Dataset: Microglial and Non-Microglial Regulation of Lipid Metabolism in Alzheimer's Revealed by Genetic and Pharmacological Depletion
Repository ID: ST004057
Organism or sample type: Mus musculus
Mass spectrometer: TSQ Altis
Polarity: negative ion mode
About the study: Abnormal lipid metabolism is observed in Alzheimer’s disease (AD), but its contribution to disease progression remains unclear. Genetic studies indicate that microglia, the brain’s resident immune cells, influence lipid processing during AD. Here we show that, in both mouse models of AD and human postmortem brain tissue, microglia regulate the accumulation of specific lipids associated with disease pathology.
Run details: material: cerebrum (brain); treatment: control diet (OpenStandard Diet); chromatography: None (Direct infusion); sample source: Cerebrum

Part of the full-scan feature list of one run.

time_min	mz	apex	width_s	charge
0.13	763.9	1.1e5	3	-
0.13	784.4	8.7e4	8	-
0.13	597.6	7.6e4	7	-
0.13	739.7	7.6e4	4	-
0.13	616.8	7.4e4	6	-
0.13	958.1	6.9e4	4	-
0.13	732.5	6.8e4	6	-
0.13	715.4	6.7e4	10	-
0.13	977.4	5.3e4	5	-
0.13	533.5	5.3e4	3	-
0.13	637.6	3.8e4	4	-
0.13	973.1	3.3e4	4	-
0.14	567.7	1.1e5	6	-
0.14	734.9	9.1e4	4	-
0.14	690.8	8.7e4	9	-
0.14	508.3	8.4e4	12	-
0.14	771.1	8.0e4	5	-
0.14	717.2	7.2e4	9	-
0.14	588.1	7.0e4	9	-
0.14	828.4	6.3e4	11	-
0.14	951.2	6.1e4	6	-
0.14	589.8	4.6e4	8	-
0.15	878.4	1.1e5	6	-
0.15	843.1	8.4e4	8	-
0.15	933.1	8.3e4	3	-
0.15	603.1	7.8e4	3	-
0.15	826.3	7.4e4	4	-
0.15	593.6	6.7e4	2	-
0.15	953.7	5.6e4	18	-
0.15	985.5	5.2e4	8	-
0.15	919.1	5.2e4	5	-
0.15	970.7	4.9e4	7	-
0.15	993.6	3.8e4	8	-
0.16	522.4	9.4e4	6	-
0.16	777.4	8.9e4	6	-
0.16	702.1	8.7e4	2	-
0.16	684.8	8.4e4	5	-
0.16	814.7	8.2e4	4	-
0.16	775.2	8.2e4	5	-
0.16	656.1	7.1e4	4	-
0.16	624.5	7.0e4	6	-
0.16	948.8	5.9e4	6	-
0.16	609.6	5.7e4	7	-
0.16	663.7	5.5e4	5	-
0.16	998.7	3.7e4	5	-
0.17	532.7	9.8e4	5	-
0.17	793.9	9.2e4	6	-
0.17	659.0	8.9e4	2	-
0.17	681.6	8.6e4	6	-
0.17	680.8	7.7e4	7	-
0.17	639.1	7.5e4	5	-
0.17	941.6	5.8e4	8	-
0.17	872.4	5.6e4	8	-
0.17	510.1	4.4e4	8	-
0.17	938.0	4.2e4	6	-
0.18	585.8	9.5e4	5	-
0.18	611.6	9.4e4	4	-
0.18	692.5	8.9e4	3	-
0.18	933.7	8.9e4	5	-
0.18	962.5	8.8e4	8	-
0.18	883.8	8.4e4	7	-
0.18	705.6	8.0e4	4	-
0.18	643.9	7.7e4	6	-
0.18	915.7	6.8e4	3	-
0.18	714.2	6.3e4	6	-
0.18	938.7	5.7e4	5	-
0.18	996.8	5.1e4	4	-
0.18	880.6	1.1e5	18	-
0.18	665.3	9.1e4	4	-
0.18	731.6	8.5e4	7	-
0.18	948.0	8.5e4	5	-
0.18	631.4	8.3e4	5	-
0.18	622.7	8.3e4	6	-
0.18	909.9	8.2e4	6	-
0.18	924.6	8.2e4	7	-
0.18	814.3	6.9e4	3	-
0.18	893.5	6.6e4	11	-
0.18	696.1	6.2e4	3	-
0.18	928.9	6.0e4	5	-
0.18	635.7	6.0e4	5	-
0.18	977.9	6.0e4	4	-
0.18	619.2	5.7e4	8	-
0.19	657.6	1.0e5	5	-
0.19	697.5	7.8e4	6	1
0.19	963.0	7.2e4	8	-
0.19	663.4	7.0e4	3	-
0.19	626.4	6.6e4	4	-
0.19	969.0	6.0e4	7	-
0.19	971.5	5.7e4	9	-
0.19	632.1	5.7e4	4	-
0.19	952.1	5.6e4	8	-
0.20	682.4	1.1e5	8	-
0.20	726.0	9.7e4	4	-
0.20	894.6	8.5e4	8	-
0.20	873.1	8.0e4	5	-
0.20	707.1	7.8e4	2	-
0.20	715.7	7.6e4	8	-
0.20	939.5	7.0e4	6	-
0.20	662.1	6.7e4	8	-
0.20	611.1	6.0e4	4	-
0.20	905.5	5.8e4	10	-
0.20	868.2	5.6e4	4	-
0.20	509.7	4.7e4	5	-
0.20	936.1	4.1e4	8	-
0.21	850.4	1.2e5	5	-
0.21	719.6	1.0e5	5	-
0.21	589.6	8.1e4	18	-
0.21	906.2	7.3e4	4	-
0.21	955.4	4.5e4	5	-
0.21	950.0	3.8e4	3	-
0.22	679.3	1.7e5	4	-
0.22	579.9	1.3e5	2	-
0.22	755.4	9.9e4	4	-
0.22	613.7	7.6e4	5	-
0.22	642.3	6.0e4	6	-
0.22	994.4	5.8e4	4	-
0.22	637.8	5.8e4	6	-
0.22	975.4	5.0e4	5	-
0.22	992.2	5.0e4	4	-
0.23	619.5	1.1e5	6	-
0.23	822.0	9.2e4	5	-
0.23	621.3	9.2e4	4	1
0.23	743.1	9.1e4	8	-
0.23	647.8	8.8e4	6	-
0.23	639.5	7.8e4	6	-
0.23	645.1	6.9e4	4	-
0.23	602.2	6.9e4	5	-
0.23	997.7	6.7e4	4	-
0.23	740.5	6.6e4	7	-
0.23	641.8	6.5e4	5	-
0.23	901.9	6.5e4	10	-
0.23	636.3	6.4e4	6	-
0.23	607.3	5.5e4	4	-
0.23	920.9	5.2e4	3	-
0.23	581.5	1.1e5	9	-
0.23	553.4	9.1e4	4	-
0.23	785.6	8.5e4	8	-
0.23	925.5	7.1e4	6	-
0.23	989.9	6.8e4	2	-
0.23	874.6	6.8e4	16	-
0.23	618.6	6.5e4	9	-
0.23	945.5	6.2e4	5	-
0.23	960.8	5.5e4	5	-
0.23	956.6	5.3e4	9	1
0.23	914.4	4.1e4	7	-
0.24	854.1	8.2e4	10	1
0.24	852.0	7.9e4	5	-
0.24	610.1	7.8e4	3	-
0.24	653.1	7.8e4	3	-
0.24	692.3	7.1e4	2	-
0.24	831.2	6.9e4	4	-
0.24	934.3	6.5e4	4	-
0.24	732.9	5.8e4	8	-
0.24	985.0	5.4e4	4	-
0.25	704.2	1.1e5	6	-
0.25	697.0	1.1e5	10	-
0.25	675.2	1.1e5	5	-
0.25	667.5	9.4e4	10	-
0.25	724.3	8.9e4	10	-
0.25	606.7	8.5e4	12	-
0.25	616.3	7.4e4	8	-
0.25	527.4	6.3e4	9	-
0.25	927.9	5.6e4	9	-
0.25	966.8	4.0e4	5	-
0.26	769.4	1.2e5	4	-
0.26	798.4	1.0e5	6	-
0.26	604.5	9.9e4	11	-
0.26	616.8	9.6e4	2	-
0.26	896.6	7.5e4	5	-
0.26	970.3	5.8e4	2	-
0.26	910.8	5.3e4	4	-
0.26	982.9	5.2e4	7	1
0.27	730.6	1.3e5	10	1
0.27	704.9	1.0e5	8	-
0.27	802.9	9.7e4	7	-
0.27	734.6	9.4e4	4	-
0.27	851.3	8.1e4	6	-
0.27	942.8	8.1e4	7	-
0.27	947.6	4.9e4	3	-
0.27	986.1	4.5e4	6	-
0.27	993.7	4.1e4	6	1
0.27	975.0	3.9e4	6	-
0.27	977.0	3.6e4	6	-
0.28	732.5	1.3e5	3	-
0.28	580.8	1.1e5	11	-
0.28	756.7	1.0e5	7	-
0.28	662.6	9.0e4	9	-
0.28	813.0	8.3e4	7	-
0.28	801.4	8.0e4	6	-
0.28	668.1	7.5e4	9	-
0.28	965.2	7.1e4	3	-
0.28	845.9	7.0e4	7	-
0.28	913.5	6.4e4	3	-
0.28	945.1	5.7e4	4	-
0.28	955.4	5.4e4	3	-
0.28	869.2	3.3e4	6	-
0.28	786.6	1.8e5	11	-
0.28	671.9	1.2e5	5	-
0.28	703.9	1.1e5	7	-
0.28	702.0	1.0e5	8	-
